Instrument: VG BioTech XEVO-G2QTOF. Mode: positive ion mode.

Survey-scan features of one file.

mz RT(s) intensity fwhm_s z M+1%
470.153 203 1.3e3 7 1 23
212.164 203 1.2e3 5 - -
173.132 203 1.0e3 7 - -
245.091 203 8.1e2 8 - -
191.142 203 7.8e2 10 - -
353.087 205 2.3e3 6 - -
240.159 207 7.3e4 5 1 14
140.106 207 6.4e2 5 - -
207.138 209 4.5e4 6 1 15
611.162 209 1.3e4 6 1 27
387.201 209 6.8e3 6 1 20
189.127 209 6.2e3 6 - -
225.149 209 4.7e3 7 - -
149.096 209 3.2e3 6 - -
163.111 209 2.5e3 6 - -
425.158 209 2.3e3 6 - -
161.132 209 2.2e3 6 - -
209.152 209 1.8e3 14 - -
369.191 209 1.6e3 6 - -
135.116 209 1.6e3 4 - -
147.116 209 1.3e3 10 - -
165.126 209 7.8e2 6 - -
123.079 209 7.8e2 7 - -
119.085 209 4.6e2 7 - -
432.261 210 1.6e3 6 - -
596.171 210 8.9e2 5 - -
107.085 210 5.9e2 7 - -
137.096 210 5.1e2 7 - -
235.181 212 3.7e4 5 1 15
147.043 212 2.1e3 5 - -
339.108 212 7.9e2 6 - -
197.118 213 2.6e3 5 - -
359.169 213 2.3e3 6 - -
175.147 214 1.4e3 7 - -
627.169 215 7.3e2 4 - -
625.176 215 6.8e2 3 - -
525.197 215 5.3e2 3 - -
265.107 216 1.8e3 3 - -
189.125 216 5.9e2 3 - -
781.235 216 5.2e2 3 - -
401.159 217 3.5e3 3 1 23
205.086 217 1.2e3 3 - -
289.081 218 1.1e3 6 - -
224.162 219 6.1e2 4 - -
933.233 219 5.6e2 1 - -
666.224 219 1.4e3 4 - -
391.079 219 1.1e3 4 - -
158.962 219 7.0e2 15 - -
933.263 219 4.7e2 5 - -
373.067 219 4.7e2 8 - -
355.102 219 4.6e2 7 - -
932.245 221 9.1e2 6 1 46
664.209 221 1.8e3 5 - -
387.201 221 1.1e3 5 - -
465.104 222 2.8e3 7 - -
177.054 222 2.3e3 4 1 10
369.124 222 9.8e2 5 - -
242.176 223 1.1e3 3 - -
432.261 223 8.1e2 5 1 14
916.249 224 5.4e3 5 1 43
918.267 224 8.4e2 6 1 24
705.234 224 5.0e2 4 - -
611.163 225 8.7e3 4 1 31
933.276 225 6.2e2 4 - -
137.095 226 1.9e3 5 - -
295.095 226 1.6e3 8 - -
224.165 227 7.1e4 5 1 16
147.044 227 4.2e3 6 - -
481.182 229 3.4e3 4 - -
197.117 229 1.8e3 6 - -
359.170 229 1.5e3 5 - -
533.259 230 7.6e3 3 1 31
209.153 230 5.8e3 5 - -
371.206 230 5.1e3 3 - -
623.280 230 7.4e2 5 - -
225.149 231 1.4e4 4 1 13
207.137 231 5.5e3 5 - -
622.268 231 2.6e3 3 - -
387.201 231 2.5e3 5 1 20
369.189 231 8.7e2 8 - -
1034.405 233 4.1e3 4 - -
425.157 233 1.9e3 4 1 20
189.127 233 1.3e3 5 - -
622.282 233 5.7e2 9 - -
432.251 233 4.7e2 13 - -
648.212 234 4.4e4 7 1 34
632.218 234 3.7e3 6 1 34
432.269 234 4.6e2 8 - -
611.162 235 7.0e3 5 1 18
303.050 235 1.8e3 4 - -
465.105 235 1.6e3 6 - -
624.282 235 1.2e3 7 - -
158.960 235 6.4e2 21 - -
177.054 235 4.7e2 6 - -
314.139 237 1.8e3 5 - -
191.143 238 5.9e3 7 1 12
133.101 238 2.6e3 5 - -
483.206 238 4.6e2 5 - -
433.106 239 7.3e2 8 - -
209.154 240 1.1e4 6 1 13
533.260 240 6.6e3 4 - -
371.207 240 5.5e3 8 1 20
344.150 240 4.5e3 3 1 17
581.152 241 4.5e3 3 1 27
595.163 242 8.0e2 4 - -
207.066 242 4.7e2 8 - -
226.179 243 3.2e3 4 - -
303.050 245 4.5e4 4 1 16
465.102 245 3.7e4 6 1 22
195.138 245 7.0e2 5 - -
476.194 245 8.6e2 8 - -
175.148 245 5.5e2 10 - -
449.108 247 1.4e5 5 1 24
287.055 247 6.1e3 5 1 14
191.143 247 5.9e3 5 - -
133.101 247 2.2e3 5 - -
578.318 247 1.5e3 7 1 27
535.275 247 1.2e3 4 - -
981.352 247 1.1e3 7 - -
571.219 247 7.3e2 7 - -
193.160 247 5.1e2 8 - -
897.209 248 3.2e3 4 1 40
447.094 249 5.6e2 5 - -
225.149 250 7.4e2 14 - -
666.228 252 6.3e2 8 1 30
506.203 253 3.2e3 4 - -
503.251 253 8.8e2 7 1 26
551.105 254 8.1e3 4 1 23
706.226 255 5.0e2 5 - -
207.065 256 8.9e2 13 - -
473.207 256 5.8e2 4 - -
291.098 257 1.8e4 5 1 15
245.091 257 6.8e3 5 1 18
273.086 257 5.2e3 6 1 15
321.091 257 4.7e2 8 - -
209.154 258 1.9e4 6 1 12
371.206 258 1.0e4 5 1 14
372.207 258 2.2e3 9 - -
666.220 260 2.0e3 11 - -
650.232 260 1.6e3 6 - -
254.154 260 5.0e2 6 - -
483.202 261 9.6e3 5 1 20
511.197 261 3.2e3 6 1 27
666.226 261 1.9e3 9 1 25
191.143 262 1.4e4 5 1 11
133.101 262 5.6e3 5 1 15
137.096 262 1.7e3 4 - -
149.130 262 5.5e2 11 - -
287.056 263 2.2e3 4 - -
787.210 265 1.3e3 6 - -
479.114 265 7.5e2 5 - -
409.162 265 2.1e3 9 - -
317.066 265 1.6e3 5 - -
499.197 268 1.3e3 5 - -
163.149 268 5.9e2 8 - -
433.113 270 2.0e4 4 1 21
631.207 270 5.0e2 7 - -
191.143 272 1.3e4 5 1 14
648.212 272 7.2e3 6 1 34
133.101 272 6.6e3 5 - -
137.096 272 3.5e3 5 - -
636.248 272 3.2e3 5 - -
409.163 272 3.1e3 6 1 27
416.266 272 2.7e3 5 - -
594.310 272 1.8e3 6 - -
173.132 272 8.1e2 5 - -
149.132 272 7.1e2 10 - -
193.158 272 4.8e2 6 - -
211.170 273 2.1e3 5 - -
416.253 273 6.1e2 8 - -
463.124 275 2.7e4 4 1 25
817.222 275 9.3e2 5 - -
301.072 275 7.9e2 4 - -
535.108 276 1.0e3 4 - -
608.302 277 4.6e2 2 - -
608.283 277 4.6e2 4 1 51
565.121 279 4.4e2 3 - -
632.217 280 3.3e4 3 1 33
648.213 280 4.1e3 3 1 35
630.200 280 1.3e3 3 1 33
449.108 281 4.6e3 4 1 25
458.213 281 5.8e2 4 - -
158.964 281 4.5e2 4 - -
173.153 282 4.6e2 4 - -
616.151 282 1.3e3 4 - -
617.175 282 6.7e2 4 - -
643.152 283 4.9e2 5 1 46
643.175 285 1.2e3 5 - -
439.196 285 6.0e2 2 - -
620.257 285 4.6e2 8 - -
191.143 285 1.1e3 4 1 18
614.159 285 4.7e2 4 - -
648.214 287 2.3e4 4 1 33
818.282 287 1.2e3 4 1 49
662.251 288 3.6e3 4 1 39
661.252 288 9.9e2 4 - -
834.278 290 5.1e2 5 - -
690.223 290 5.4e3 4 1 36
565.209 291 8.2e2 6 1 24
209.154 293 1.2e3 14 1 17
